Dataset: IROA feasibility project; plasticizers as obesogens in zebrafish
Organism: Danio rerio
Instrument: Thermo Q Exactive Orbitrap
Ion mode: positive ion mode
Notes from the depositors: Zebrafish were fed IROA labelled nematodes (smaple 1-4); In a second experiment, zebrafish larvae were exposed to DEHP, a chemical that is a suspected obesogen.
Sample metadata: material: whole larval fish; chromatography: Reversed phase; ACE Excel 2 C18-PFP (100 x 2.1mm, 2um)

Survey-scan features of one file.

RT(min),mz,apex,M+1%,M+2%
11.37,268.187,7.0e4,-,-
11.38,83.517,5.6e4,-,-
11.40,79.018,2.8e5,-,-
11.40,102.006,7.6e4,-,-
11.40,215.163,6.6e4,-,-
11.40,369.189,6.2e4,24,-
11.40,163.093,6.0e4,-,-
11.40,89.507,1.3e5,-,-
11.40,273.252,6.9e4,-,-
11.40,331.248,6.0e4,21,-
11.41,205.179,9.0e4,-,-
11.41,102.008,4.8e4,-,-
11.42,225.195,2.7e5,12,-
11.42,353.229,6.3e4,-,-
11.42,211.169,4.7e4,-,-
11.42,156.071,8.4e4,-,-
11.42,79.018,3.4e5,-,-
11.42,223.096,3.3e5,13,-
11.42,289.049,2.1e5,-,-
11.42,144.048,1.8e5,-,-
11.42,386.138,1.3e5,-,-
11.42,151.533,1.1e5,-,-
11.42,124.515,8.0e4,-,-
11.42,97.076,7.5e4,-,-
11.42,84.057,7.3e4,-,-
11.42,135.558,6.4e4,-,-
11.42,98.096,5.6e4,-,-
11.42,881.315,4.9e4,84,-
11.42,157.553,4.8e4,-,-
11.43,597.215,2.6e5,38,-
11.43,185.060,2.6e5,30,-
11.43,107.049,2.1e5,-,-
11.43,192.065,2.0e5,-,-
11.43,569.218,1.9e5,35,-
11.43,148.076,1.5e5,-,-
11.43,91.054,1.5e5,-,-
11.43,165.863,1.1e5,-,-
11.43,389.645,1.1e5,42,-
11.43,133.520,1.0e5,-,-
11.43,330.076,1.0e5,-,-
11.43,878.309,8.8e4,22,-
11.43,884.329,8.5e4,-,-
11.43,369.111,7.6e4,-,-
11.43,862.345,7.1e4,-,-
11.43,132.540,6.4e4,-,-
11.43,350.091,5.6e4,-,-
11.43,142.525,5.6e4,-,-
11.43,363.122,5.0e4,-,-
11.43,333.583,2.5e5,32,-
11.43,232.058,2.0e5,-,-
11.43,144.563,2.0e5,-,-
11.43,77.038,1.9e5,-,-
11.43,123.033,1.9e5,-,-
11.43,834.347,1.8e5,47,-
11.43,141.044,1.7e5,-,-
11.43,361.613,1.6e5,35,-
11.43,257.081,1.1e5,-,-
11.43,856.328,8.4e4,25,-
11.43,79.054,8.3e4,-,-
11.43,156.030,7.4e4,-,-
11.43,104.062,7.3e4,-,-
11.43,311.196,6.4e4,-,-
11.43,469.162,5.4e4,-,-
11.43,550.242,5.3e4,44,-
11.43,84.045,5.1e4,-,-
11.43,304.094,4.9e4,-,-
11.43,417.678,4.8e4,78,-
11.43,152.552,3.2e5,16,-
11.43,190.086,2.0e5,-,-
11.43,345.112,1.7e5,-,-
11.43,249.563,1.4e5,-,-
11.43,205.573,8.0e4,-,-
11.43,413.101,6.3e4,-,-
11.43,591.199,4.7e4,-,-
11.44,89.507,1.3e5,-,-
11.44,181.122,8.7e4,-,-
11.44,186.054,1.2e5,-,-
11.44,146.060,3.8e5,-,-
11.44,614.245,2.4e5,33,-
11.44,636.224,7.2e4,-,-
11.44,409.151,5.7e4,-,-
11.45,248.555,2.8e5,-,-
11.45,226.559,2.3e5,28,-
11.45,118.065,2.0e5,-,-
11.45,592.262,6.3e4,-,-
11.45,437.183,5.9e4,-,-
11.45,873.356,5.6e4,-,-
11.45,339.176,1.7e5,17,-
11.45,317.195,1.6e5,-,-
11.45,171.138,1.0e5,-,-
11.45,204.566,1.0e5,-,-
11.45,299.185,7.1e4,-,-
11.45,608.224,6.3e4,-,-
11.45,74.024,6.0e4,-,-
11.45,170.059,5.7e4,-,-
11.45,334.221,5.7e4,-,-
11.45,276.586,5.5e4,-,-
11.45,79.018,3.7e5,-,-
11.45,113.036,1.1e5,-,-
11.45,203.081,1.0e5,-,-
11.45,609.294,6.6e4,-,-
11.45,675.238,5.6e4,-,-
11.46,142.539,2.7e5,-,-
11.46,653.257,1.7e5,36,-
11.46,271.068,1.3e5,-,-
11.46,108.536,8.0e4,-,-
11.46,143.072,6.4e4,-,-
11.46,115.054,4.9e4,-,-
11.46,631.275,2.9e5,37,8
11.46,132.081,2.7e5,14,-
11.46,187.087,2.4e5,-,-
11.46,343.106,1.8e5,-,-
11.46,88.023,1.8e5,-,-
11.46,147.068,1.3e5,-,-
11.46,144.081,1.1e5,-,-
11.46,171.038,9.3e4,-,-
11.46,150.525,8.0e4,-,-
11.46,349.112,7.5e4,-,-
11.46,261.087,5.8e4,-,-
11.46,111.541,3.4e5,-,-
11.46,336.192,2.9e5,21,-
11.46,328.060,2.4e5,21,-
11.46,246.065,2.3e5,30,-
11.46,268.060,1.9e5,35,-
11.46,117.057,1.4e5,13,-
11.46,304.140,6.5e4,-,-
11.46,647.241,6.2e4,36,-
11.46,163.544,6.1e4,-,-
11.47,144.020,5.8e4,-,-
11.47,183.566,5.8e4,-,-
11.47,224.070,5.8e4,-,-
11.47,476.195,5.7e4,78,-
11.47,389.102,5.2e4,-,-
11.47,79.018,3.6e5,-,-
11.47,384.123,1.2e5,23,-
11.48,88.023,1.9e5,-,-
11.48,242.211,8.2e4,-,-
11.48,154.539,5.9e4,-,-
11.48,103.050,5.1e4,-,-
11.48,424.327,1.6e5,-,-
11.49,97.515,5.4e4,-,-
11.50,83.517,5.1e4,-,-
11.50,429.282,6.4e4,29,-
11.50,407.298,5.5e4,24,-
11.50,301.074,3.9e5,21,-
11.51,79.018,2.4e5,-,-
11.52,245.174,1.5e5,14,-
11.52,227.164,7.2e4,14,-
11.53,89.507,1.2e5,-,-
11.53,251.127,6.4e4,-,-
11.54,151.075,1.6e5,12,-
11.54,92.522,2.0e5,-,-
11.54,82.022,1.3e5,-,-
11.54,102.007,7.7e4,-,-
11.54,195.137,6.6e4,-,-
11.54,83.517,5.6e4,-,-
11.55,172.169,5.3e4,-,-
11.55,90.504,4.8e4,-,-
11.56,82.537,2.7e5,-,-
11.56,83.517,5.4e4,-,-
11.56,73.532,5.3e4,-,-
11.57,343.295,1.4e5,21,-
11.57,94.546,7.8e4,-,-
11.57,102.062,7.5e4,-,-
11.57,193.974,4.8e4,-,-
11.58,89.507,1.1e5,-,-
11.58,169.159,7.9e4,-,-
11.58,102.061,7.8e4,-,-
11.58,90.548,4.8e4,-,-
11.58,82.022,1.3e5,-,-
11.58,376.201,3.1e5,24,-
11.59,229.143,7.7e4,-,-
11.61,272.221,5.4e4,-,-
11.61,83.517,4.8e4,-,-
11.63,89.507,1.2e5,-,-
11.63,186.019,5.0e4,-,-
11.63,137.132,1.5e5,11,-
11.63,91.524,6.3e4,-,-
11.64,145.122,7.1e4,-,-
11.64,90.507,5.8e4,-,-
11.65,289.236,7.0e4,19,-
11.65,73.065,5.5e4,-,-
11.65,169.122,5.2e4,-,-
11.65,295.227,3.6e5,19,-
11.66,79.018,2.4e5,-,-
11.66,255.158,1.3e5,18,-
11.66,272.185,5.3e4,-,-
11.67,185.114,6.4e4,11,-
11.67,353.228,3.4e5,21,3
11.67,313.236,3.0e5,20,-
11.67,205.614,2.7e5,20,-
11.68,353.156,6.8e4,15,-
11.69,348.201,9.9e4,25,-
11.69,102.006,7.6e4,-,-
11.69,225.147,1.6e5,13,-
11.69,73.532,5.3e4,-,-
11.73,79.018,2.2e5,-,-
11.73,83.517,5.2e4,-,-
11.73,90.507,5.4e4,-,-
11.74,109.101,5.2e4,-,-
